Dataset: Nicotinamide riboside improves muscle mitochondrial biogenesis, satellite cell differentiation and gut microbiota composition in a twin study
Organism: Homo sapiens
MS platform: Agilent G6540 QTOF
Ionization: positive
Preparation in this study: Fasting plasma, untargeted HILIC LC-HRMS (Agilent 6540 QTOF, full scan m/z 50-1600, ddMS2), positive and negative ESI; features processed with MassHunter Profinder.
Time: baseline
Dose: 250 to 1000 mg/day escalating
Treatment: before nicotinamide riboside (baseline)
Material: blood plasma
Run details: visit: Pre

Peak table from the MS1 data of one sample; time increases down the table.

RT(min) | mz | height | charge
5.42 | 559.519 | 4.5e2 | -
5.43 | 361.327 | 2.2e3 | -
5.43 | 56.049 | 9.2e2 | -
5.43 | 628.498 | 4.0e2 | -
5.44 | 241.130 | 1.6e3 | -
5.44 | 508.138 | 1.0e3 | -
5.44 | 376.309 | 8.7e2 | -
5.44 | 316.320 | 4.7e2 | -
5.44 | 407.332 | 4.0e2 | -
5.45 | 220.030 | 1.6e3 | -
5.46 | 188.104 | 9.3e2 | -
5.47 | 151.096 | 2.7e3 | -
5.47 | 180.086 | 2.5e3 | -
5.47 | 309.227 | 7.0e2 | -
5.47 | 390.106 | 6.2e2 | -
5.47 | 145.050 | 5.8e2 | -
5.47 | 145.984 | 5.7e2 | -
5.47 | 280.235 | 4.3e2 | -
5.48 | 391.101 | 1.9e3 | -
5.48 | 452.396 | 1.2e3 | -
5.48 | 152.071 | 9.2e2 | -
5.48 | 199.101 | 8.3e2 | -
5.48 | 226.159 | 7.3e2 | -
5.48 | 244.080 | 5.7e2 | -
5.48 | 358.308 | 5.0e2 | -
5.49 | 407.076 | 5.9e2 | -
5.49 | 155.081 | 5.4e2 | -
5.49 | 227.154 | 4.9e2 | -
5.50 | 145.097 | 2.5e3 | -
5.50 | 375.136 | 1.1e3 | 1
5.50 | 217.054 | 9.3e2 | -
5.50 | 377.324 | 7.8e2 | -
5.50 | 211.048 | 6.0e2 | -
5.50 | 123.054 | 4.4e2 | -
5.50 | 457.159 | 4.4e2 | -
5.50 | 58.065 | 4.2e2 | -
5.50 | 114.064 | 4.0e2 | -
5.51 | 413.083 | 1.7e3 | -
5.51 | 138.058 | 9.1e2 | -
5.51 | 163.060 | 8.2e2 | -
5.51 | 266.221 | 6.0e2 | -
5.51 | 265.020 | 5.0e2 | -
5.51 | 394.163 | 4.7e2 | -
5.52 | 221.026 | 2.4e3 | -
5.52 | 80.948 | 1.5e3 | -
5.52 | 276.144 | 1.4e3 | -
5.52 | 367.142 | 1.0e3 | -
5.52 | 209.138 | 7.0e2 | -
5.52 | 658.507 | 5.6e2 | -
5.52 | 450.320 | 4.6e2 | -
5.52 | 865.495 | 4.0e2 | -
5.53 | 412.086 | 6.9e2 | -
5.53 | 362.326 | 4.7e2 | -
5.53 | 105.073 | 4.7e2 | -
5.53 | 263.074 | 4.7e2 | -
5.53 | 217.105 | 4.1e2 | -
5.54 | 168.123 | 1.0e3 | -
5.54 | 161.092 | 8.9e2 | -
5.54 | 158.963 | 6.4e2 | -
5.54 | 559.513 | 6.2e2 | -
5.54 | 497.424 | 4.4e2 | -
5.54 | 156.948 | 4.2e2 | -
5.55 | 413.266 | 1.9e3 | -
5.56 | 571.458 | 5.3e2 | -
5.56 | 472.170 | 4.7e2 | -
5.57 | 227.173 | 7.8e2 | -
5.57 | 416.148 | 6.8e2 | -
5.57 | 432.120 | 4.3e2 | -
5.58 | 572.235 | 6.7e2 | -
5.58 | 208.134 | 5.6e2 | -
5.58 | 128.081 | 5.6e2 | -
5.58 | 502.199 | 5.5e2 | -
5.59 | 398.033 | 2.4e3 | -
5.59 | 441.997 | 2.1e3 | -
5.59 | 420.015 | 2.0e3 | -
5.59 | 295.000 | 1.5e3 | -
5.59 | 463.979 | 1.2e3 | -
5.60 | 212.103 | 2.4e3 | -
5.60 | 148.004 | 2.1e3 | -
5.60 | 278.125 | 2.1e3 | 1
5.60 | 316.983 | 1.5e3 | -
5.60 | 187.058 | 7.0e2 | -
5.60 | 383.390 | 4.7e2 | -
5.61 | 537.534 | 4.9e2 | -
5.61 | 395.359 | 4.8e2 | -
5.62 | 251.153 | 4.1e2 | -
5.63 | 212.175 | 5.5e2 | -
5.63 | 707.494 | 4.6e2 | -
5.64 | 382.379 | 1.2e3 | -
5.64 | 243.288 | 6.0e2 | -
5.65 | 173.078 | 1.7e3 | -
5.65 | 122.054 | 6.1e2 | -
5.65 | 409.372 | 5.6e2 | -
5.66 | 140.069 | 1.6e3 | -
5.66 | 158.964 | 1.5e3 | -
5.66 | 144.063 | 1.1e3 | -
5.66 | 361.020 | 1.0e3 | -
5.66 | 216.922 | 8.9e2 | -
5.66 | 125.032 | 4.3e2 | -
5.67 | 226.952 | 2.8e3 | -
